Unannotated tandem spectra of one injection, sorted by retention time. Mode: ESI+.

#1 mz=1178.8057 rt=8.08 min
146.9819 137
184.0728 536
597.4811 131
598.4851 65
721.4771 279
722.4802 111
758.5591 45
780.4052 60
780.5536 999
781.5560 430
782.5574 146
783.5408 44
806.5765 104
807.5804 59
810.5951 56

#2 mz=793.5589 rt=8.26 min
146.9818 136
184.0730 999
185.0777 81
597.4854 63
623.4997 67
651.5396 50
721.4722 86
722.4811 40
747.4922 65
780.5508 204
781.5551 97

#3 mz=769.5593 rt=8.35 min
146.9817 164
184.0733 999
185.0770 67
341.3073 54
563.5064 47
585.4871 95
597.4843 50
627.5354 238
628.5423 108
709.4797 124
710.4827 54
721.4727 58
758.5726 110
759.5783 42
769.5609 106

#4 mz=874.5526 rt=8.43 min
146.9820 708
184.0741 256
247.0557 84
421.2292 197
441.2249 45
601.4659 63
601.5190 199
603.5172 55
623.5025 506
624.5066 233
625.5054 96
747.4950 619
748.4976 185
749.5049 92
780.5453 61
804.5489 46
806.4129 68
806.5671 999
807.4230 49
807.5707 506
808.4171 46
808.5734 145

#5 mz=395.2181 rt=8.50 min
142.9378 999
184.0757 55
264.2735 43
395.2182 416

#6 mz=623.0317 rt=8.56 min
287.9410 76
289.9346 127
290.9265 81
291.9402 86
331.9374 75
333.9485 91
353.9588 88
393.9657 197
395.2220 77
413.9760 125
415.9668 155
416.9704 81
455.9821 103
475.9939 279
477.9772 351
540.0085 999
540.9858 123
541.0148 108
557.9680 124
558.0188 249
621.4699 95
623.0339 932

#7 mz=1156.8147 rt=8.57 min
146.9811 230
184.0744 607
185.0763 75
597.4885 104
623.4935 207
624.5073 121
721.4744 158
747.4958 376
748.4958 161
749.4987 95
758.5786 97
780.5566 490
781.5630 270
804.5555 94
805.5623 69
806.4199 78
806.5688 999
807.4760 72
807.5724 603
808.5647 178
1153.7903 69
1154.7972 70

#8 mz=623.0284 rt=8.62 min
248.9734 72
289.9367 74
331.9562 143
333.9647 73
354.9315 98
393.9688 136
413.9678 188
415.9434 82
415.9761 136
455.9736 180
457.9718 97
475.9908 131
477.9846 363
540.0044 999
540.9794 109
541.0060 125
557.9600 151
558.0139 358
602.0161 68
620.4382 84
621.4245 78
623.0306 996

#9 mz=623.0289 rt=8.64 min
269.9401 87
290.9295 69
331.9557 77
333.9415 73
349.9548 89
351.9709 119
353.9520 69
393.9713 165
413.9758 191
415.9705 159
455.9898 179
475.9881 306
477.9879 493
478.9978 74
539.9193 84
540.0063 940
540.9661 79
541.0098 134
558.0143 443
621.3922 74
621.4772 108
623.0284 999

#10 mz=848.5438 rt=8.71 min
146.9826 962
164.9974 104
184.0725 999
185.0781 98
247.0476 123
421.2363 200
575.5122 284
576.5136 79
597.4881 507
598.4831 238
662.5273 119
673.5204 82
721.3336 95
721.4794 528
722.4554 259
723.4957 89
780.5452 928
781.4417 83
781.5560 338
782.5645 115
794.5570 86
832.5751 91

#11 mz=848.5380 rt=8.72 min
146.9815 999
184.0721 934
247.0447 112
421.2201 99
575.4955 188
576.5013 89
597.4672 470
598.4808 231
611.4998 148
673.5035 168
721.4696 598
722.4762 256
780.4775 99
780.5491 960
781.4935 138
781.5499 415
782.5615 94
794.5613 97
797.5188 151
833.5752 91
845.5769 111
846.5846 94

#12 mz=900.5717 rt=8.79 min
146.9811 544
184.0739 68
324.9878 59
325.0103 60
341.2992 93
421.2314 128
627.5331 134
628.5430 62
649.2820 47
649.5159 793
650.4017 53
650.5162 361
651.5180 95
773.3796 70
773.5056 520
774.5087 250
775.5198 113
832.4547 136
832.5826 999
833.5818 505
834.5930 108
835.5747 51

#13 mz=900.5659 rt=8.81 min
146.9802 512
164.9917 123
324.9726 66
341.3096 126
421.2270 164
627.4957 64
627.5304 166
628.5485 97
649.4309 96
649.5112 780
650.5225 293
651.4937 62
773.5100 794
774.5134 363
775.5065 96
782.5622 102
832.4473 88
832.5785 999
833.4801 102
833.5816 724
834.5906 200
835.6753 75

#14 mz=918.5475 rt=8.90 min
146.9831 716
164.9926 55
421.2303 186
519.3940 65
577.5129 165
578.5267 72
597.4860 59
599.4934 305
600.4728 94
600.5079 108
601.5018 67
721.4769 101
723.4963 847
724.4919 266
725.5004 75
780.5218 67
781.5496 71
782.3522 63
782.5685 999
783.5667 529
784.5140 61
784.5809 180

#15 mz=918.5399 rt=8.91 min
146.9448 53
146.9818 919
421.2170 91
421.2423 96
577.4814 94
577.5201 145
578.5170 51
599.5009 286
600.5042 104
649.5167 54
722.5016 77
723.4940 429
724.5000 213
725.4922 82
780.5414 115
781.5524 69
782.4078 64
782.5644 999
783.5767 573
784.5714 113
785.5829 58
794.5478 72

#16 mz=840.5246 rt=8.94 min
125.0002 48
146.9825 654
164.9944 50
184.0722 999
185.0788 139
186.0762 84
577.5100 143
599.4301 61
599.4942 210
600.5105 137
649.5289 85
723.3884 53
723.4911 311
724.4916 160
725.4969 56
780.5613 52
781.4977 50
782.4158 56
782.4846 101
782.5717 330
783.5672 232
832.5656 62

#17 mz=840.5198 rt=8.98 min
146.9812 840
184.0717 999
185.0794 118
421.2330 74
577.5173 155
578.5259 79
599.4979 365
600.5006 195
653.5648 57
723.4911 431
724.4887 97
724.5210 92
773.5182 82
780.5398 97
781.5386 59
782.4426 66
782.5724 763
783.5660 367
784.5087 60
784.5747 82
832.5693 69
840.5270 102

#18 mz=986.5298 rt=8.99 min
146.9813 338
164.9828 63
184.0740 96
421.2047 68
421.2377 57
577.4961 73
589.4656 48
599.5060 299
600.4905 69
721.4914 47
723.5052 250
724.4597 69
724.5187 128
780.4943 54
780.5490 157
781.5889 81
782.3442 71
782.5711 999
783.5705 541
784.5798 174
832.5824 62
850.5793 55

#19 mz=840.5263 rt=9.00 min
146.9805 906
184.0728 999
577.5154 239
578.5227 128
599.5012 510
600.5044 221
649.5083 114
653.5930 97
721.4894 88
723.4058 73
723.4935 389
724.4931 190
725.4971 83
773.4979 73
778.6026 76
781.5439 71
782.5565 695
783.5710 394
784.5721 133
837.5376 67
838.5585 77
840.5266 98

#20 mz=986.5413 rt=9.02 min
146.9818 165
184.0733 97
577.5139 95
578.5256 95
599.5035 163
600.5092 125
721.4997 65
723.4797 213
724.3979 40
724.4492 80
724.5059 199
773.4899 40
780.5180 67
781.5500 59
782.3537 58
782.5654 999
783.4125 49
783.4863 82
783.5662 452
784.5430 50
832.6102 45
850.5650 51

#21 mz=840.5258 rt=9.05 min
146.9818 999
184.0730 846
185.0739 140
186.0753 85
577.5109 305
578.5248 109
599.4975 417
600.5042 155
649.5117 75
653.5842 58
654.6054 65
655.6080 56
723.4732 397
724.4749 132
725.4934 61
777.5889 65
778.5880 55
780.5448 120
782.5658 954
783.5702 225
784.5278 60
784.5820 100

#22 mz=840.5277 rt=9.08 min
146.9811 671
184.0725 999
185.0763 179
186.0758 58
421.2418 60
467.2535 86
575.4935 71
577.5128 194
578.5201 133
599.4971 587
600.4982 210
601.5070 68
723.4918 370
724.5048 220
773.5065 91
782.4326 73
782.5613 792
783.5743 417
784.5791 132
832.6022 62
833.6057 75
840.5321 82

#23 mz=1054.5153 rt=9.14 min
146.9753 193
184.0798 52
579.5192 43
599.4675 154
599.5006 153
600.4997 80
649.5042 41
723.4913 257
724.4897 97
725.4795 54
780.5670 65
781.5553 67
782.5606 999
783.4550 49
783.5223 210
783.5721 490
784.5782 123
832.5206 43
832.6061 70
833.5633 46
850.5083 49

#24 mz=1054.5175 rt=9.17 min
146.9818 141
184.0763 49
599.5046 127
600.5020 51
723.4954 154
724.4976 104
725.5044 52
780.5522 84
782.5692 999
783.5704 467
784.5908 97
832.5604 68
832.6107 45
850.5308 46

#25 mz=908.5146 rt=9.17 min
146.9811 739
164.9919 156
184.0697 71
305.9749 84
421.2240 210
577.5203 186
597.4927 75
599.5033 241
600.5051 149
649.5143 99
723.4976 388
724.4903 193
725.4763 65
780.4584 63
780.5361 67
781.5397 79
782.4603 137
782.5616 999
783.4455 75
783.5715 371
784.5744 116
832.5927 59

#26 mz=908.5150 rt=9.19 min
146.9837 670
164.9986 73
184.0742 66
321.1392 77
421.2282 226
422.2387 149
577.4865 140
577.5151 157
578.5021 100
599.5016 350
600.5050 99
601.4985 83
723.4860 333
724.4940 221
774.5080 67
780.5335 77
782.4404 71
782.5679 999
783.5634 341
784.5563 168
832.5692 101
840.4857 74

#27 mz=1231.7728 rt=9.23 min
146.9787 67
577.4690 55
649.5036 58
723.4617 132
724.5038 89
735.5011 60
773.4836 95
780.5417 134
782.5665 999
783.5740 450
784.4822 69
784.5444 76
784.6191 55
785.5855 88
806.5610 115
832.5770 209
833.6001 207
834.5731 58
850.5623 91
1157.6987 58
1158.7095 124
1231.7590 178

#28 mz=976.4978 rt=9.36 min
146.9839 619
184.0755 86
421.1615 102
421.2316 282
575.4584 103
575.5072 130
577.4916 116
577.5283 129
597.4895 123
599.5041 281
600.4830 129
723.4490 213
723.5002 472
724.4913 135
781.5515 131
782.5579 999
783.5601 688
784.5760 158
832.5923 140
833.5927 113
842.5277 87
850.5509 97

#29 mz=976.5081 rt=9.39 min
146.9794 248
216.9208 92
226.9495 87
421.2391 271
422.2094 74
422.2341 72
597.5031 70
599.3964 73
599.5112 345
600.4980 144
721.4601 90
723.4939 264
724.4893 147
725.4657 72
773.5106 84
780.5318 70
782.3501 77
782.5732 999
783.5847 554
784.5776 164
832.5839 125
840.5395 79

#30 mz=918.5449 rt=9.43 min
146.9462 52
146.9813 634
421.2364 161
422.2220 54
577.5164 185
578.5236 52
599.4969 373
600.5036 147
601.5096 47
723.4924 425
724.3969 40
724.4933 248
780.5475 93
781.5610 46
782.5699 999
783.4378 47
783.5706 440
784.5649 187

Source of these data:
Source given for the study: animalia
Acquired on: maXis
Preparation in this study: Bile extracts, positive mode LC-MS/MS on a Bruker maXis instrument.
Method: positive mode LC-MS/MS, maXis
Material: bile
Dataset: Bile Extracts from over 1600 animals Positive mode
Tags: Bile Acids, Animals, Bile Salts
Repository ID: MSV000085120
